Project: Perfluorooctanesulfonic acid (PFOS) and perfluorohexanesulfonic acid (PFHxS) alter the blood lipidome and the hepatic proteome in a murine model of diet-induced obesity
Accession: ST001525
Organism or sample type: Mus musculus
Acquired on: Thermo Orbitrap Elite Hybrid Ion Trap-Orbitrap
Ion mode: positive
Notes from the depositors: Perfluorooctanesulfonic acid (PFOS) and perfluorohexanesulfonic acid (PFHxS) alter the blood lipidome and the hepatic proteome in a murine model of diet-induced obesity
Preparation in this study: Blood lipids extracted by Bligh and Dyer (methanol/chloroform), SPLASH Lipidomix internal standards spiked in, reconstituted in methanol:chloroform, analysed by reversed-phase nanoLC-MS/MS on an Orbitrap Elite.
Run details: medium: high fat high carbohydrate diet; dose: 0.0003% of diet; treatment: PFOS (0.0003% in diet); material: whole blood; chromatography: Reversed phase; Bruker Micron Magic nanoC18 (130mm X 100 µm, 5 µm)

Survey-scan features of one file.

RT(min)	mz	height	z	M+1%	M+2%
41.61	466.244	8.6e2	-	-	-
41.61	732.552	8.5e2	-	-	-
41.61	355.588	8.4e2	-	-	-
41.66	561.396	1.4e3	-	-	-
41.66	457.349	1.2e3	-	-	-
41.66	354.732	1.2e3	-	-	-
41.66	785.587	1.1e3	-	-	-
41.66	545.401	9.0e2	-	-	-
41.70	635.128	4.7e3	1	44	-
41.70	413.058	4.3e3	1	27	-
41.70	589.959	2.5e3	1	33	37
41.70	517.370	1.7e3	-	-	-
41.70	354.712	1.2e3	-	-	-
41.70	355.569	9.9e2	-	-	-
41.74	581.241	1.7e4	1	30	-
41.74	525.179	1.4e4	1	21	-
41.74	473.344	3.0e3	-	-	-
41.74	469.117	1.6e3	-	-	-
41.74	355.463	1.5e3	-	-	-
41.74	354.609	1.3e3	-	-	-
41.74	354.653	1.2e3	-	-	-
41.74	354.634	1.1e3	-	-	-
41.74	501.375	1.1e3	-	-	-
41.74	354.573	1.0e3	-	-	-
41.74	491.034	9.7e2	-	-	-
41.74	413.324	9.5e2	-	-	-
41.79	402.964	2.0e4	1	23	19
41.79	385.293	2.2e3	-	-	-
41.79	354.667	1.8e3	-	-	-
41.79	354.678	1.4e3	-	-	-
41.79	462.948	1.3e3	-	-	-
41.79	354.759	1.2e3	-	-	-
41.79	354.689	1.1e3	-	-	-
41.79	355.666	1.0e3	-	-	-
41.79	419.038	1.0e3	-	-	-
41.79	354.793	8.9e2	-	-	-
41.83	461.951	2.2e3	-	-	-
41.83	535.969	2.2e3	1	57	-
41.83	354.589	1.5e3	-	-	-
41.83	637.125	1.3e3	-	-	-
41.83	355.504	1.3e3	-	-	-
41.83	355.459	1.3e3	-	-	-
41.83	609.988	1.1e3	-	-	-
41.83	354.782	1.0e3	-	-	-
41.83	354.693	1.0e3	-	-	-
41.83	683.007	9.5e2	-	-	-
41.83	698.059	8.3e2	-	-	-
41.85	417.039	5.2e3	-	-	-
41.85	355.485	1.3e3	-	-	-
41.85	404.979	1.3e3	-	-	-
41.85	355.517	1.2e3	-	-	-
41.85	354.661	1.1e3	-	-	-
41.85	355.322	1.1e3	3	76	-
41.90	468.144	9.6e3	1	26	-
41.90	411.172	1.6e3	-	-	-
41.90	354.628	1.4e3	-	-	-
41.90	354.720	1.1e3	-	-	-
41.90	528.172	1.0e3	-	-	-
41.90	354.744	8.8e2	-	-	-
41.95	699.953	8.3e2	-	-	-
42.02	469.313	1.4e4	-	-	-
42.02	361.031	1.2e3	-	-	-
42.10	1001.285	1.1e4	1	53	25
42.10	1072.305	6.5e3	1	95	90
42.10	760.200	3.9e3	-	-	-
42.10	765.155	3.7e3	-	-	-
42.10	1021.237	3.7e3	-	-	-
42.10	1220.343	2.3e3	1	111	101
42.10	1150.323	2.2e3	1	35	-
42.10	911.235	2.0e3	-	-	-
42.10	767.153	1.6e3	-	-	-
42.10	355.536	8.5e2	-	-	-
42.17	815.213	2.9e4	-	-	-
42.17	1186.307	2.4e4	-	-	-
42.17	1259.325	1.7e4	1	125	-
42.17	1188.305	1.7e4	-	-	-
42.17	818.210	7.8e3	1	42	-
42.17	1146.324	5.9e3	1	101	-
42.17	799.181	5.4e3	1	68	43
42.17	595.136	4.5e3	-	-	-
42.17	1333.343	4.1e3	1	128	-
42.17	926.267	3.8e3	1	61	23
42.17	523.114	3.3e3	-	-	-
42.17	611.167	2.9e3	1	52	-
42.17	1118.281	2.4e3	1	37	-
42.17	1191.302	2.4e3	1	43	-
42.17	1023.238	2.3e3	1	69	-
42.17	1097.257	2.1e3	1	48	-
42.17	1294.362	2.0e3	-	-	-
42.17	685.186	1.5e3	-	-	-
42.17	834.219	1.3e3	-	-	-
42.17	1023.215	1.2e3	-	-	-
42.17	597.133	1.2e3	-	-	-
42.17	971.244	1.1e3	-	-	-
42.17	802.161	9.3e2	-	-	-
42.17	1409.363	9.1e2	-	-	-
42.17	1170.275	8.3e2	-	-	-
42.17	708.457	8.2e2	-	-	-
42.24	425.288	1.3e4	-	-	-
42.24	543.099	7.7e3	-	-	-
